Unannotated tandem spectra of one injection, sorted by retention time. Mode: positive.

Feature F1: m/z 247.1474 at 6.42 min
{"mz": [165.084, 154.045, 149.061, 148.058, 125.055, 124.053, 120.046, 107.023],
 "I": [122, 44, 53, 256, 79, 999, 54, 82]}

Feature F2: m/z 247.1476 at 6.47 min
{"mz": [165.087, 154.044, 148.056, 124.053, 120.046, 107.024, 83.020],
 "I": [77, 74, 226, 999, 52, 136, 46]}

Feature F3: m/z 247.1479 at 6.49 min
{"mz": [165.085, 148.057, 124.053, 120.044, 107.024],
 "I": [103, 196, 999, 41, 46]}

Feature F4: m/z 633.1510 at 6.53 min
{"mz": [633.151, 357.055, 346.774, 330.238, 329.230, 268.980, 266.872, 223.045, 214.946, 186.970, 184.865, 104.955],
 "I": [999, 36, 20, 24, 64, 16, 22, 22, 41, 20, 58, 26]}

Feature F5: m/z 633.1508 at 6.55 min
{"mz": [633.150, 631.480, 358.068, 357.054, 356.061, 329.230, 301.047, 299.047, 282.028, 266.881, 228.963, 186.971, 184.864, 104.955],
 "I": [999, 20, 22, 36, 22, 211, 44, 38, 24, 28, 40, 22, 106, 21]}

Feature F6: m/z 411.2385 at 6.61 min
{"mz": [331.240, 330.233, 329.229, 301.126, 188.988, 184.862, 170.980, 104.954, 80.907],
 "I": [59, 214, 999, 301, 72, 128, 52, 232, 60]}

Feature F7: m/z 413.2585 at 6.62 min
{"mz": [413.258, 330.235, 329.229, 302.133, 301.126, 189.993, 188.991, 186.970, 184.863, 170.979, 166.983, 104.955],
 "I": [999, 35, 457, 87, 679, 45, 481, 31, 74, 119, 38, 101]}

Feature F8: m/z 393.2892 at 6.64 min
{"mz": [393.287, 149.997, 148.993],
 "I": [191, 107, 999]}

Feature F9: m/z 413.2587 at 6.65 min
{"mz": [413.258, 319.141, 302.130, 301.126, 188.991, 170.978],
 "I": [999, 34, 104, 753, 317, 193]}

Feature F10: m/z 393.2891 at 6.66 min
{"mz": [393.288, 149.996, 148.993],
 "I": [124, 111, 999]}

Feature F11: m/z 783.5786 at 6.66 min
{"mz": [414.261, 413.258, 394.292, 393.288, 301.127],
 "I": [157, 556, 254, 999, 57]}

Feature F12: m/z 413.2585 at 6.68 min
{"mz": [413.259, 302.127, 301.126, 188.991, 170.978],
 "I": [999, 112, 811, 303, 128]}

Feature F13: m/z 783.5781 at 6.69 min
{"mz": [414.262, 413.259, 394.292, 393.289, 301.126],
 "I": [154, 541, 255, 999, 64]}

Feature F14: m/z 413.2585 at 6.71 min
{"mz": [413.258, 302.128, 301.126, 188.991, 170.978],
 "I": [999, 126, 679, 301, 126]}

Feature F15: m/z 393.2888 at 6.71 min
{"mz": [393.289, 149.997, 148.993],
 "I": [105, 104, 999]}

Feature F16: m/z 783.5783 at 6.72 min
{"mz": [414.261, 413.258, 394.291, 393.288, 301.126],
 "I": [149, 543, 257, 999, 56]}

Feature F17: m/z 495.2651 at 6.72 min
{"mz": [415.266, 414.261, 413.258, 302.131, 301.126, 188.991],
 "I": [52, 261, 999, 46, 264, 131]}

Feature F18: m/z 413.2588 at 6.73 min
{"mz": [413.258, 302.130, 301.127, 188.991, 170.978],
 "I": [999, 106, 652, 322, 122]}

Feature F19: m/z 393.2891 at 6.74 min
{"mz": [393.289, 149.997, 148.993],
 "I": [127, 106, 999]}

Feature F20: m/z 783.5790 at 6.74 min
{"mz": [414.263, 413.258, 394.292, 393.289, 301.126],
 "I": [165, 552, 253, 999, 69]}

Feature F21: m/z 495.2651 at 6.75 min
{"mz": [415.262, 414.261, 413.258, 302.129, 301.126, 188.990, 170.979],
 "I": [41, 231, 999, 56, 322, 77, 47]}

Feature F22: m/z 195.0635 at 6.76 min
{"mz": [195.063, 139.038, 138.035, 123.009, 110.035, 109.003, 83.019],
 "I": [351, 75, 999, 187, 256, 63, 51]}

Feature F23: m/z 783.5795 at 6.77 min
{"mz": [414.262, 413.262, 394.291, 393.289, 301.131, 284.803, 188.989, 186.971, 184.862],
 "I": [81, 553, 180, 999, 73, 46, 44, 48, 43]}

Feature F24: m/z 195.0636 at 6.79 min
{"mz": [195.063, 139.037, 138.034, 123.009, 110.035, 109.003, 83.020],
 "I": [253, 75, 999, 134, 278, 71, 55]}

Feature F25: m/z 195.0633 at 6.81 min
{"mz": [195.063, 139.037, 138.035, 123.008, 110.035, 109.004, 83.019],
 "I": [355, 61, 999, 162, 309, 40, 67]}

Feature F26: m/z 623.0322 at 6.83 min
{"mz": [623.032, 558.016, 541.007, 540.003, 477.987, 475.989, 457.976, 455.981, 415.965, 413.968, 393.961, 351.947, 331.940, 184.865],
 "I": [999, 342, 98, 950, 459, 238, 85, 233, 182, 138, 229, 108, 129, 95]}

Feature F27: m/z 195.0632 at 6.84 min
{"mz": [195.063, 139.037, 138.035, 123.009, 110.035, 83.020],
 "I": [239, 105, 999, 171, 256, 56]}

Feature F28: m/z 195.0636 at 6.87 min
{"mz": [195.063, 139.037, 138.034, 123.009, 110.035, 109.003, 83.020],
 "I": [226, 115, 999, 190, 243, 53, 75]}

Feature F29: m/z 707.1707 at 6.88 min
{"mz": [707.171, 705.517, 705.440, 357.055, 355.059, 308.864, 284.793, 266.875, 254.968, 242.828, 228.962, 226.857, 186.970, 184.863],
 "I": [999, 19, 16, 21, 15, 16, 15, 27, 19, 17, 45, 16, 22, 64]}

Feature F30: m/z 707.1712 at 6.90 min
{"mz": [707.171, 705.463, 390.875, 361.019, 357.055, 346.778, 299.048, 266.874, 228.963, 186.972, 184.864, 162.880, 104.954],
 "I": [999, 16, 13, 15, 19, 32, 17, 21, 37, 17, 37, 17, 24]}

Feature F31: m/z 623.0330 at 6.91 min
{"mz": [623.031, 558.011, 541.006, 540.003, 477.983, 475.987, 457.976, 455.982, 415.961, 413.969, 393.962, 351.949, 331.942, 184.863],
 "I": [999, 289, 122, 900, 315, 188, 92, 231, 195, 134, 264, 118, 118, 97]}

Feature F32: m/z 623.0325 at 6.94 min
{"mz": [623.032, 558.014, 541.007, 540.003, 477.985, 475.988, 455.982, 415.964, 413.970, 393.962, 351.946, 331.941, 289.925, 184.864],
 "I": [999, 313, 92, 966, 330, 170, 181, 85, 109, 153, 78, 107, 76, 92]}

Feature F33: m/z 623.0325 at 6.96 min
{"mz": [623.032, 558.014, 541.004, 540.003, 477.987, 475.991, 457.982, 455.981, 415.967, 413.970, 393.964, 351.949, 331.940, 228.962],
 "I": [999, 250, 86, 967, 322, 238, 87, 210, 144, 145, 210, 140, 86, 88]}

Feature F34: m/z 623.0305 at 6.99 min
{"mz": [623.033, 558.015, 541.003, 540.005, 477.983, 475.988, 455.981, 415.966, 413.969, 393.965, 351.952, 331.944, 289.927, 184.863],
 "I": [999, 319, 108, 960, 324, 206, 192, 148, 183, 228, 149, 106, 128, 99]}

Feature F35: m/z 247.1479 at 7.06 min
{"mz": [189.089, 165.084, 148.058, 125.056, 124.053, 107.025, 83.018],
 "I": [54, 146, 165, 56, 999, 85, 42]}

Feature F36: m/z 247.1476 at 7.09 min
{"mz": [184.862, 165.083, 148.057, 125.057, 124.053, 107.023],
 "I": [63, 64, 307, 53, 999, 106]}

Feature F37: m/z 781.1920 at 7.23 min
{"mz": [781.192, 779.532, 366.806, 359.015, 355.070, 346.777, 268.985, 266.871, 228.963, 186.970, 184.861, 172.953, 116.108, 104.955],
 "I": [999, 21, 27, 22, 21, 32, 29, 24, 41, 47, 76, 23, 42, 25]}

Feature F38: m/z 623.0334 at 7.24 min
{"mz": [623.033, 558.012, 541.008, 540.003, 477.984, 475.985, 455.983, 415.964, 413.970, 393.960, 373.955, 289.923, 228.962, 184.862],
 "I": [999, 278, 114, 750, 381, 170, 148, 231, 107, 157, 115, 81, 120, 171]}

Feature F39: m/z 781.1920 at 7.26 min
{"mz": [781.192, 356.055, 346.778, 268.983, 266.878, 228.964, 214.945, 186.968, 184.860, 172.951, 116.111, 104.957],
 "I": [999, 28, 44, 41, 32, 74, 47, 63, 51, 51, 74, 41]}

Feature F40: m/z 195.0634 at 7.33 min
{"mz": [195.066, 139.040, 138.035, 123.008, 110.034, 109.004, 98.022, 83.019],
 "I": [293, 65, 999, 188, 237, 83, 44, 194]}

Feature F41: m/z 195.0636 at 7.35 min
{"mz": [195.063, 154.042, 139.037, 138.035, 123.008, 110.035],
 "I": [322, 51, 75, 999, 83, 333]}

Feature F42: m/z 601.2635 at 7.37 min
{"mz": [521.263, 520.260, 519.258, 228.965, 186.972, 184.864, 104.955],
 "I": [104, 335, 999, 45, 73, 60, 87]}

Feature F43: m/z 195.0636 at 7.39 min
{"mz": [195.063, 139.039, 138.034, 123.008, 110.034, 83.019],
 "I": [275, 56, 999, 96, 191, 44]}

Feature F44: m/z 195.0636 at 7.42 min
{"mz": [195.064, 154.044, 151.095, 139.038, 138.034, 123.009, 110.036, 108.999],
 "I": [341, 47, 43, 136, 999, 240, 206, 44]}

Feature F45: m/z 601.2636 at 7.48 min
{"mz": [521.265, 520.260, 519.256, 186.971, 184.861, 104.955],
 "I": [59, 361, 999, 137, 69, 140]}

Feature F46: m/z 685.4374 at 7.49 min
{"mz": [685.438, 520.260, 519.257, 104.955],
 "I": [999, 7, 31, 6]}

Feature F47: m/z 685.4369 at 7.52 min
{"mz": [685.437, 520.260, 519.258, 186.970],
 "I": [999, 8, 28, 11]}

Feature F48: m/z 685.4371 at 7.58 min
{"mz": [685.437, 520.256, 519.259, 268.979, 186.969, 104.954],
 "I": [999, 5, 27, 6, 10, 9]}

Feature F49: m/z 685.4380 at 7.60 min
{"mz": [685.437, 647.365, 520.259, 519.256, 186.969, 104.954],
 "I": [999, 6, 7, 32, 6, 5]}

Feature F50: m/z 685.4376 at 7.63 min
{"mz": [685.437, 647.367, 520.261, 519.258, 186.973, 104.956],
 "I": [999, 15, 7, 33, 6, 7]}

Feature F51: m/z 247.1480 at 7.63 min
{"mz": [165.087, 148.057, 125.055, 124.053, 107.023, 83.018],
 "I": [111, 288, 82, 999, 96, 64]}

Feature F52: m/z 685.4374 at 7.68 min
{"mz": [685.437, 648.365, 647.368, 520.262, 519.256, 186.969, 184.865, 104.955],
 "I": [999, 10, 30, 12, 20, 7, 5, 9]}

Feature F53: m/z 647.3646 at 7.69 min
{"mz": [647.364, 645.528, 608.416, 284.792, 266.875, 254.961, 228.961, 186.970, 184.864, 176.039, 172.955, 158.937, 104.955, 82.904],
 "I": [999, 8, 8, 12, 10, 8, 20, 39, 24, 16, 16, 9, 29, 11]}

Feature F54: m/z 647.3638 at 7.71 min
{"mz": [647.365, 268.981, 266.871, 254.965, 196.968, 193.056, 186.969, 184.864, 176.039, 172.955, 166.982, 148.895, 104.955],
 "I": [999, 10, 8, 11, 7, 5, 23, 15, 11, 6, 6, 5, 30]}

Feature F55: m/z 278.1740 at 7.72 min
{"mz": [278.174, 233.111, 218.086, 205.079, 204.072, 203.063, 192.067, 191.060, 179.061, 178.051, 155.055, 117.035, 105.032, 91.014],
 "I": [321, 244, 440, 387, 285, 143, 155, 999, 215, 225, 287, 349, 348, 267]}

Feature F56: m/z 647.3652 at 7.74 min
{"mz": [647.365, 608.425, 334.862, 266.880, 254.963, 228.958, 212.949, 186.972, 184.863, 175.009, 172.952, 156.959, 104.956, 90.936],
 "I": [999, 20, 6, 6, 8, 7, 6, 16, 14, 6, 8, 7, 22, 6]}

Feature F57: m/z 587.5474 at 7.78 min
{"mz": [587.548, 585.454, 521.265, 520.264, 519.256, 268.982, 254.962, 196.968, 186.969, 184.863, 176.039, 175.008, 172.955, 104.956],
 "I": [999, 18, 14, 50, 152, 18, 18, 13, 58, 29, 29, 15, 18, 45]}

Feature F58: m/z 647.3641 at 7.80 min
{"mz": [647.365, 645.552, 645.509, 609.427, 608.422, 268.978, 266.873, 228.962, 214.942, 186.969, 184.865, 176.039, 172.954, 104.955],
 "I": [999, 40, 29, 71, 304, 35, 32, 81, 31, 109, 69, 42, 33, 54]}

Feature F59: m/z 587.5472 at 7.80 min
{"mz": [587.547, 585.527, 521.266, 520.259, 519.258, 437.186, 254.966, 186.970, 184.865, 176.042, 172.952, 162.023, 160.995, 104.956],
 "I": [999, 15, 20, 68, 216, 14, 12, 73, 27, 40, 41, 12, 12, 51]}

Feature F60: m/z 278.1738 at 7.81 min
{"mz": [278.173, 233.112, 218.086, 205.077, 204.071, 203.061, 191.060, 179.058, 178.052, 155.056, 129.037, 117.036, 105.033, 91.015],
 "I": [236, 627, 509, 349, 203, 262, 999, 348, 299, 251, 166, 487, 324, 450]}

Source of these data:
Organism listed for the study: Paenibacillus
Acquired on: impact HD
Study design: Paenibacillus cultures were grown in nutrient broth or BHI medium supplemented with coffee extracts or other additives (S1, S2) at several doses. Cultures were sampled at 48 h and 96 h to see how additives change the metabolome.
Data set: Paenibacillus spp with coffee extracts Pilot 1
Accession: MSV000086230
